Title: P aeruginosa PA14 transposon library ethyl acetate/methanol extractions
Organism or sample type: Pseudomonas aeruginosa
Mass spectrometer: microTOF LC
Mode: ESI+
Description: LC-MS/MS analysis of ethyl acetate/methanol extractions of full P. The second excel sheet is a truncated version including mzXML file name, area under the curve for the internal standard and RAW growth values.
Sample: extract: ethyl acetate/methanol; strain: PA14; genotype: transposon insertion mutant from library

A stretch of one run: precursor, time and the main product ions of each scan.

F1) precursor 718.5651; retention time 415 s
579.5367 : 8
578.5260 : 56
577.5240 : 100
339.2959 : 15
313.2699 : 8
282.2785 : 8
265.2518 : 10
247.2499 : 12
239.2390 : 43
177.0996 : 8
165.1693 : 7
149.1378 : 6
121.1028 : 12
113.1009 : 7
111.1127 : 6
98.1003 : 6
95.0873 : 8
83.0866 : 7

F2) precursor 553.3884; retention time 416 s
551.6269 : 42
551.3278 : 6
550.6292 : 100
550.4522 : 6
549.8393 : 6
537.3413 : 5
511.3628 : 5
509.3756 : 9
497.3490 : 5
299.3530 : 6
299.2211 : 6
298.3459 : 15
296.3284 : 9
270.1919 : 15
268.1735 : 7
186.0920 : 7

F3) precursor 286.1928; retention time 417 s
284.2852 : 7
270.1398 : 10
202.0906 : 20
200.0660 : 8
199.0665 : 9
198.0965 : 17
196.0563 : 12
189.0778 : 8
188.0765 : 41
187.0599 : 37
186.0549 : 70
185.0850 : 8
175.0658 : 100
174.0677 : 7
172.0887 : 10
162.0551 : 9
147.0671 : 9
146.0601 : 12

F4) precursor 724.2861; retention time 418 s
722.3495 : 6
686.4331 : 37
686.2313 : 32
685.4382 : 75
685.2242 : 59
684.2383 : 66
683.2340 : 100
669.1818 : 5
667.1936 : 22
627.1608 : 8
603.2292 : 5
415.1005 : 14
401.0795 : 5
387.7668 : 6
379.0552 : 7
359.0354 : 6
349.0644 : 8
333.0412 : 8

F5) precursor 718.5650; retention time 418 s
578.5221 : 47
577.5224 : 100
575.5037 : 16
439.1978 : 8
412.3181 : 11
391.2892 : 7
313.2777 : 21
308.3015 : 12
282.2745 : 13
266.2774 : 7
265.2541 : 23
239.2326 : 35
221.2351 : 9
181.1604 : 7
155.1759 : 9
149.1380 : 9
123.1173 : 7
111.1056 : 10

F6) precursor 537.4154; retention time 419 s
535.8736 : 17
535.4445 : 14
497.3077 : 25
496.3180 : 58
495.3026 : 54
474.2832 : 44
447.1691 : 25
400.2932 : 21
370.2225 : 22
369.1968 : 100
362.2207 : 20
345.8391 : 23
317.2369 : 29
286.1767 : 34
271.3044 : 23
233.0796 : 29
169.0506 : 22

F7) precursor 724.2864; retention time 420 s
687.2575 : 5
686.4491 : 5
686.2314 : 12
685.4449 : 26
685.2303 : 36
684.2421 : 27
683.2389 : 100
669.1893 : 8
667.2023 : 14
626.0426 : 6
579.5074 : 7
551.3305 : 6
416.1198 : 7
415.0979 : 7
399.0752 : 14
377.0564 : 5
359.0514 : 10
333.0237 : 6

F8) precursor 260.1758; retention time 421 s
203.1613 : 21
200.1022 : 15
189.0795 : 32
188.0707 : 100
187.0564 : 13
186.0639 : 30
176.0665 : 28
175.0642 : 81
159.0669 : 33
147.0689 : 56
146.0618 : 23

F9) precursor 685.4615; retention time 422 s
682.6055 : 45
644.2932 : 74
643.2876 : 100
641.5588 : 38
608.3698 : 58
509.3044 : 36
461.3648 : 45
376.1694 : 66
354.8100 : 58
311.2929 : 36
169.0918 : 53

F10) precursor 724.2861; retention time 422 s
686.4413 : 13
686.2209 : 26
685.4343 : 38
685.2305 : 37
684.2417 : 30
683.2305 : 100
667.2045 : 20
608.3856 : 11
539.2942 : 10
535.1870 : 9
497.0655 : 10
496.2558 : 8
415.0899 : 8
286.1861 : 9
279.1075 : 9
232.1363 : 9
173.1356 : 9
121.1030 : 8

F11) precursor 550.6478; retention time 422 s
547.5319 : 17
547.3766 : 18
512.2902 : 20
369.2415 : 18
347.1556 : 20
339.0915 : 13
313.2754 : 16
299.3594 : 11
298.9460 : 13
298.3452 : 100
260.1659 : 16
245.1524 : 16
175.1459 : 17
163.1117 : 25
149.1302 : 16

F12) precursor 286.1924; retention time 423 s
240.0986 : 5
214.9938 : 5
203.0702 : 8
202.0892 : 12
201.0726 : 18
189.0755 : 16
188.0711 : 34
187.0647 : 9
186.0529 : 100
175.0634 : 67
174.8589 : 7
174.0528 : 22
172.0802 : 11
162.0793 : 6
147.0722 : 7
146.0597 : 5
130.0692 : 4
71.0869 : 6

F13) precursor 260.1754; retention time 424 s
258.1441 : 16
200.1109 : 12
189.0714 : 31
188.0699 : 36
176.0681 : 15
175.0624 : 100
162.0631 : 10
159.0667 : 20
158.0703 : 10
148.0733 : 13
147.0668 : 45
146.0595 : 26
130.0656 : 18

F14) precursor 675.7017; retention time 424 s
339.3423 : 30
338.3430 : 100
322.3184 : 6
321.3177 : 20
303.3099 : 10
268.2650 : 10
254.2456 : 8
212.2011 : 7
191.1804 : 5
184.1703 : 6
149.1346 : 5
123.1150 : 4
109.1014 : 4

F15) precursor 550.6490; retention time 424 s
548.3755 : 28
547.3312 : 27
512.3058 : 31
511.2966 : 38
492.3014 : 31
424.2980 : 31
323.0639 : 25
299.3510 : 52
298.3526 : 100
297.2398 : 26
270.2128 : 27
229.1449 : 27
213.1473 : 25
203.0430 : 36
177.1675 : 26
176.0663 : 36
133.0998 : 29
83.0866 : 40

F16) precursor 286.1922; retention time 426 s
214.1182 : 10
202.0894 : 28
201.0863 : 10
200.0712 : 17
199.0525 : 10
198.0894 : 18
190.0855 : 11
189.0755 : 31
188.0728 : 60
186.0571 : 80
184.0740 : 15
183.0699 : 9
175.0616 : 100
174.0600 : 28
173.0767 : 11
157.0394 : 10
147.0703 : 9
146.0603 : 33

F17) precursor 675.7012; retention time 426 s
537.4006 : 5
341.1837 : 5
339.3512 : 45
338.3411 : 100
322.3178 : 6
321.3184 : 44
303.3103 : 18
268.2676 : 6
209.1890 : 8
201.1673 : 5
188.1411 : 5
167.1422 : 8
139.1228 : 5
126.0912 : 5
123.1224 : 5
114.0940 : 8
97.0615 : 5
81.0714 : 5

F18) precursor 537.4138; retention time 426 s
535.4332 : 61
535.3132 : 54
534.3315 : 61
468.4422 : 100
368.1151 : 46
366.1198 : 71
284.8119 : 54
203.1430 : 49
200.1290 : 61
198.1681 : 61
197.0660 : 51
172.0803 : 61
158.0634 : 56
151.1529 : 54
135.1223 : 93
123.0818 : 49

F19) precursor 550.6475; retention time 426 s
548.3459 : 29
547.4059 : 28
547.2977 : 31
512.3004 : 38
511.2477 : 28
510.3093 : 83
509.2896 : 47
485.4522 : 31
347.1196 : 36
313.2153 : 31
299.3426 : 43
298.3457 : 100
296.3378 : 59
286.1904 : 30
276.1017 : 31
213.1288 : 30
208.9988 : 34
200.0749 : 36

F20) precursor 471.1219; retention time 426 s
469.3775 : 8
467.4494 : 11
427.3102 : 7
368.3535 : 17
357.2270 : 9
339.3260 : 8
338.2349 : 7
311.2889 : 16
288.0373 : 8
219.1353 : 8
172.1151 : 100
166.0224 : 8
134.0575 : 11
130.1601 : 11
116.0552 : 15

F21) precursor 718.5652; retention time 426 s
579.5339 : 12
578.5276 : 29
577.5168 : 100
576.4958 : 13
575.4927 : 7
486.2249 : 6
385.2463 : 7
296.9762 : 8
282.2756 : 8
280.2691 : 8
265.2571 : 28
239.2363 : 7
239.1514 : 6
149.1301 : 7
123.1243 : 6
109.1058 : 7
97.1039 : 7
81.0714 : 9

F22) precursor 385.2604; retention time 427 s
275.1182 : 7
274.1222 : 9
273.1215 : 100
161.9995 : 6
160.9966 : 51
118.9751 : 4
102.0143 : 26

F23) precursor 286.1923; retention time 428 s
201.0794 : 6
200.0716 : 7
188.0695 : 19
187.0584 : 12
186.0555 : 100
176.0653 : 6
175.0654 : 32
172.0801 : 6
159.0684 : 6
147.0653 : 11
146.0599 : 18

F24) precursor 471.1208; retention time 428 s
469.3887 : 30
456.4482 : 9
452.4398 : 9
429.3070 : 8
369.3632 : 9
368.3424 : 15
311.2923 : 13
303.2034 : 7
287.0456 : 5
286.0392 : 7
285.0375 : 7
212.0969 : 10
204.0978 : 7
202.1537 : 7
172.1167 : 100
149.1377 : 6

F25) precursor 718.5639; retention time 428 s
578.5228 : 32
577.5117 : 100
576.5014 : 13
575.5164 : 13
385.2410 : 5
339.2975 : 8
325.1751 : 6
313.2713 : 10
282.2830 : 11
273.1228 : 8
239.2399 : 11
184.1407 : 6
180.0458 : 5
121.1027 : 6
111.0785 : 5
109.1022 : 8
97.1053 : 15
93.0658 : 5

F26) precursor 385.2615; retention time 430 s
275.1159 : 8
274.1224 : 15
273.1221 : 100
162.9922 : 5
161.9972 : 4
160.9964 : 53
118.9760 : 6
102.0141 : 24

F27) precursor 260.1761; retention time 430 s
258.1449 : 21
247.1215 : 7
242.1567 : 6
216.1069 : 7
202.0899 : 7
200.1167 : 7
188.0706 : 22
186.0593 : 22
184.0712 : 9
177.0737 : 20
176.0618 : 8
175.0622 : 100
159.0743 : 22
158.0630 : 5
149.0752 : 7
148.0721 : 8
147.0664 : 8
146.0652 : 12

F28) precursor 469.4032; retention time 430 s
467.3466 : 11
466.3600 : 11
451.3685 : 19
368.3587 : 11
368.0774 : 12
328.3200 : 18
286.0416 : 20
266.1101 : 12
250.1467 : 13
217.1952 : 16
211.0859 : 16
172.1148 : 100
136.1017 : 16
116.0569 : 20
102.0144 : 18

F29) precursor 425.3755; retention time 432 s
423.3174 : 100
407.2965 : 43
396.7657 : 37
359.1555 : 31

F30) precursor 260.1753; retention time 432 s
258.1631 : 6
245.1311 : 6
202.0805 : 11
189.0768 : 12
188.0757 : 18
186.0499 : 14
185.1187 : 8
176.0682 : 14
175.0627 : 100
162.0543 : 9
160.0765 : 7
159.0700 : 6
147.0679 : 28
146.0606 : 10

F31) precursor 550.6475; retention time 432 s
548.5076 : 12
548.3881 : 15
547.4780 : 26
528.9647 : 16
391.1863 : 14
335.1223 : 16
299.3547 : 18
298.3487 : 100
296.3320 : 18
225.0520 : 13

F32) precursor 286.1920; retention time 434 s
216.1010 : 4
214.0874 : 5
212.1056 : 6
201.0761 : 4
200.0712 : 8
188.0706 : 26
187.0665 : 5
186.0574 : 100
185.0841 : 6
176.0680 : 14
175.0642 : 60
174.0563 : 11
147.0706 : 9
146.0624 : 28

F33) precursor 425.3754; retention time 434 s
423.3214 : 100
422.2900 : 7
408.2947 : 6
407.2960 : 18
393.2947 : 5
392.2967 : 4
391.8676 : 5
391.2622 : 4
377.2562 : 5
349.1808 : 4
260.1646 : 5
173.1347 : 7
138.1091 : 6

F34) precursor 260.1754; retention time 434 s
258.1432 : 13
201.1394 : 4
201.0761 : 7
200.1102 : 10
189.0788 : 7
188.0704 : 25
187.0542 : 8
186.0533 : 17
184.0796 : 8
176.0656 : 6
175.0618 : 100
174.0585 : 6
172.0712 : 7
159.0822 : 4
158.0628 : 5
147.0683 : 14
146.0554 : 7

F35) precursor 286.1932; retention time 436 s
284.3270 : 12
260.2059 : 7
228.0937 : 9
212.1057 : 8
203.0878 : 9
202.0843 : 7
188.0701 : 32
187.0610 : 12
186.0569 : 100
184.0710 : 8
183.0606 : 13
176.0732 : 7
175.0623 : 60
174.0586 : 10
172.9923 : 9
159.0699 : 7
158.0629 : 9
146.0588 : 18

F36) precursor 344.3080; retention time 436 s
342.4080 : 20
342.2483 : 28
331.2725 : 11
330.2586 : 13
329.2707 : 100
328.2656 : 62
315.2581 : 12
314.2506 : 18
286.2218 : 11
258.1945 : 12
231.1589 : 28
230.1523 : 18
214.0782 : 10
202.1079 : 17
175.0692 : 17
174.1006 : 12
146.0632 : 11
101.0318 : 10

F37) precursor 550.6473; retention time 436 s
548.4691 : 25
509.3885 : 44
298.3466 : 100
261.1630 : 37
205.1367 : 37

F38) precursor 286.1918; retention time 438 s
283.1905 : 8
282.7509 : 10
258.1448 : 8
243.8670 : 15
222.1212 : 15
216.0987 : 13
189.0782 : 20
188.0703 : 54
186.0579 : 100
184.0807 : 9
175.0652 : 85
174.0528 : 9
162.0554 : 8
160.1461 : 11
159.0727 : 11
146.0612 : 14
133.0634 : 9
105.0370 : 9

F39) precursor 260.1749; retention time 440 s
258.1541 : 43
201.0767 : 34
197.0836 : 26
188.0719 : 23
186.0760 : 21
176.0683 : 91
175.0624 : 100
174.0549 : 19
162.0629 : 23
147.0666 : 84

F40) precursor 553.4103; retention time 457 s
551.6299 : 16
550.6243 : 26
314.1844 : 15
313.1800 : 100
263.1937 : 5

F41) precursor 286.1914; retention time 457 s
214.0875 : 12
202.0897 : 11
200.0741 : 16
198.1032 : 12
190.1038 : 12
188.0701 : 57
186.0589 : 100
175.0631 : 61
159.0741 : 35
146.0554 : 21
120.0455 : 15
104.0457 : 17

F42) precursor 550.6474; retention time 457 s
545.5710 : 6
502.3349 : 9
386.2102 : 7
342.2899 : 9
314.1865 : 7
313.1812 : 100
312.1778 : 8
298.3506 : 15
263.1991 : 13

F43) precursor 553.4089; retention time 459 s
551.6280 : 35
551.3806 : 9
550.6250 : 100
550.3382 : 5
335.2859 : 6
315.1693 : 11
314.1849 : 10
313.2739 : 7
313.1817 : 35
299.3635 : 7
298.3463 : 12
274.7995 : 11
263.1921 : 9
155.0721 : 10

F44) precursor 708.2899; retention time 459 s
670.2381 : 9
669.2327 : 27
668.2377 : 33
667.2338 : 100
653.2076 : 5
652.2141 : 5
651.2092 : 12
611.1686 : 7
573.1978 : 7
477.1581 : 5
448.0160 : 5
433.1278 : 10
383.0789 : 6
369.0560 : 5
317.0567 : 8
307.9827 : 5
299.0263 : 5
204.1610 : 5

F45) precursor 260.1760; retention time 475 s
192.0349 : 47
188.0807 : 41
186.0584 : 44
176.0672 : 30
175.0643 : 100

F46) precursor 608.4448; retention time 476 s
605.3980 : 83
564.2689 : 91
561.5166 : 80
286.1917 : 94
283.2770 : 66
146.0027 : 100

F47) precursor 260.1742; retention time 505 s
186.0441 : 68
176.0646 : 36
175.0655 : 100
162.0534 : 27
147.0654 : 28

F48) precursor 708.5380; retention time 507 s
664.4484 : 16
663.4465 : 37
609.3927 : 7
608.3940 : 27
607.3868 : 100
553.3348 : 6
552.3307 : 27
551.3230 : 88
497.2628 : 5
496.2620 : 34
495.2648 : 95
489.5728 : 8
440.2069 : 20
439.1988 : 51
384.1406 : 6
383.1392 : 12
300.9909 : 5
261.1623 : 6

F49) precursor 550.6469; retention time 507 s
548.9547 : 100
548.3425 : 69
547.4026 : 72
511.3810 : 45
493.4023 : 93
469.3779 : 83
298.3312 : 45
285.2514 : 83
285.0146 : 83
152.9834 : 86
85.1084 : 83

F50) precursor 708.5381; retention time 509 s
665.4548 : 6
664.4531 : 17
663.4493 : 39
609.3947 : 5
608.3901 : 31
607.3864 : 72
552.3315 : 18
551.3246 : 75
497.2684 : 6
496.2650 : 33
495.2646 : 100
440.2035 : 10
439.1984 : 61
384.1413 : 5
383.1420 : 16
307.1138 : 5

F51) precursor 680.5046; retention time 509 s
665.4430 : 8
664.4585 : 9
663.4514 : 19
609.4012 : 6
608.3949 : 26
607.3901 : 70
553.3392 : 5
552.3311 : 22
551.3240 : 79
496.2653 : 17
495.2648 : 100
440.2068 : 9
439.2007 : 50
384.1523 : 5
383.1399 : 19
327.0786 : 9

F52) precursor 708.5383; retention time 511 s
705.5101 : 5
665.4462 : 7
664.4617 : 15
663.4506 : 36
609.3847 : 10
608.3935 : 19
607.3913 : 81
553.3404 : 8
552.3326 : 21
551.3255 : 73
497.2650 : 10
496.2678 : 40
495.2624 : 100
440.2035 : 11
439.2033 : 32
426.2026 : 5
409.2933 : 6
383.1387 : 10

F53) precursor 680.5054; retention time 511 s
664.4507 : 14
663.4494 : 27
609.3884 : 6
608.3936 : 20
607.3909 : 75
552.3311 : 27
551.3261 : 100
497.2579 : 8
496.2690 : 29
495.2630 : 88
441.2144 : 11
440.2029 : 11
439.2036 : 52
383.1375 : 26
380.7682 : 5
363.1627 : 4

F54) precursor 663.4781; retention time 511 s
610.3969 : 5
607.3860 : 38
553.3301 : 15
552.3242 : 32
551.3262 : 70
497.2702 : 9
496.2650 : 29
495.2637 : 100
441.2020 : 7
440.2041 : 11
439.2017 : 76
384.1405 : 9
383.1367 : 28
327.0792 : 7
311.2915 : 8
308.1059 : 7
307.2896 : 9
307.1258 : 9

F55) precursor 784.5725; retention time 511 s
701.4152 : 6
680.0070 : 4
632.4185 : 6
551.3332 : 4
495.2548 : 7
457.1692 : 4
124.0918 : 13
123.0980 : 19
122.0987 : 100
122.0044 : 4
119.0560 : 7
118.0843 : 7

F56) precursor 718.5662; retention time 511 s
607.4133 : 8
580.5355 : 8
579.5285 : 9
578.5225 : 80
577.5191 : 100
575.5091 : 22
497.4328 : 10
384.1837 : 9
339.3013 : 8
308.2961 : 26
282.3113 : 7
247.2316 : 9
239.2345 : 22
237.2225 : 10
125.1050 : 8
91.0536 : 8
83.0921 : 8
81.0711 : 8

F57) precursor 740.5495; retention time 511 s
698.4951 : 22
697.4807 : 25
601.5005 : 14
600.5064 : 10
599.5006 : 36
577.5143 : 41
496.2641 : 12
495.2651 : 11
443.2394 : 9
415.2337 : 12
331.2367 : 8
233.1950 : 11
176.9973 : 10
167.0500 : 9
164.0086 : 100
123.1168 : 10
120.9687 : 10
81.0711 : 11

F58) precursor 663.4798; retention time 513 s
650.4656 : 5
609.3895 : 6
608.4022 : 13
607.3887 : 26
553.3293 : 5
552.3342 : 18
551.3243 : 59
550.6595 : 4
497.2782 : 6
496.2617 : 21
495.2644 : 100
440.2122 : 13
439.2020 : 56
384.1492 : 6
383.1370 : 34
374.1180 : 5
327.0842 : 15

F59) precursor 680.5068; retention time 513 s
676.7360 : 6
665.4474 : 8
664.4592 : 8
663.4571 : 16
609.4016 : 8
608.3947 : 20
607.3873 : 67
552.3338 : 53
551.3303 : 59
497.2748 : 11
496.2697 : 35
495.2653 : 100
441.2105 : 6
440.2071 : 12
439.2010 : 45
383.1381 : 32
327.0811 : 6
307.1126 : 6

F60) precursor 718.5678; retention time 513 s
579.5300 : 8
578.5222 : 27
577.5165 : 100
575.4933 : 13
313.2701 : 7
308.2979 : 5
282.2736 : 8
265.2495 : 6
239.2413 : 19
221.2340 : 4
181.1252 : 5
135.1217 : 4
95.0854 : 11
83.0862 : 7
69.0699 : 4

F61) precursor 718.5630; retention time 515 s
579.5357 : 9
578.5255 : 26
577.5177 : 100
576.5071 : 9
575.5012 : 14
339.2939 : 5
309.3049 : 6
308.3051 : 6
282.2818 : 10
265.2541 : 10
239.2328 : 14
211.2437 : 5
173.1520 : 5
165.1610 : 6
137.1375 : 5
121.1036 : 18
107.0780 : 5
85.1029 : 5

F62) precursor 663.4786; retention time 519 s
609.3920 : 7
608.3940 : 14
607.3983 : 27
562.3909 : 8
553.3124 : 6
552.3121 : 36
551.3259 : 83
497.2927 : 10
496.2682 : 25
495.2679 : 100
446.7507 : 8
439.2019 : 75
420.0290 : 7
384.1400 : 11
383.1416 : 47
327.0699 : 7
307.1190 : 8
148.1200 : 7

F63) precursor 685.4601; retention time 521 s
552.3338 : 100
551.3204 : 40
496.2675 : 30
348.1418 : 45
253.0594 : 47
191.0726 : 42

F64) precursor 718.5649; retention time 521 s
578.5287 : 25
577.5204 : 100
576.5064 : 7
575.5013 : 6
339.2909 : 7
313.2750 : 11
282.2781 : 10
265.2534 : 13
239.2406 : 18
165.1648 : 5
137.1451 : 5
135.1149 : 7
123.1173 : 6
113.1370 : 7
97.0992 : 9
95.0874 : 6
83.0866 : 10
71.0869 : 6

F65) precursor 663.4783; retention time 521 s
608.3938 : 16
607.3898 : 60
554.3778 : 11
553.3328 : 9
552.3174 : 25
551.3265 : 77
497.2803 : 10
496.2647 : 42
495.2658 : 100
483.1800 : 16
440.1939 : 24
439.2007 : 82
384.1353 : 15
383.1421 : 25
363.1577 : 15
327.0790 : 21
307.1154 : 10
133.0999 : 10

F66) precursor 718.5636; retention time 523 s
579.5297 : 10
578.5215 : 27
577.5164 : 100
575.5014 : 9
339.2800 : 11
313.2731 : 7
308.2924 : 8
282.2834 : 10
265.2506 : 7
239.2294 : 15
95.0883 : 5

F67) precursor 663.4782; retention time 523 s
607.3899 : 39
606.7343 : 7
552.3239 : 15
551.3265 : 79
514.9142 : 8
496.2637 : 16
495.2627 : 100
440.2056 : 33
439.2055 : 58
414.2090 : 8
384.1557 : 11
383.1424 : 22
327.1207 : 11
324.9911 : 10
307.1084 : 12
302.1830 : 12
203.0882 : 11
81.0713 : 11

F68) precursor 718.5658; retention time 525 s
579.5278 : 8
578.5232 : 37
577.5184 : 100
576.5093 : 7
575.5138 : 6
470.4436 : 5
378.9424 : 6
308.2855 : 18
283.2965 : 7
282.2830 : 16
266.2527 : 6
265.2516 : 16
240.2449 : 8
239.2308 : 7
121.1096 : 5
109.1056 : 8
83.0898 : 5
81.0712 : 10
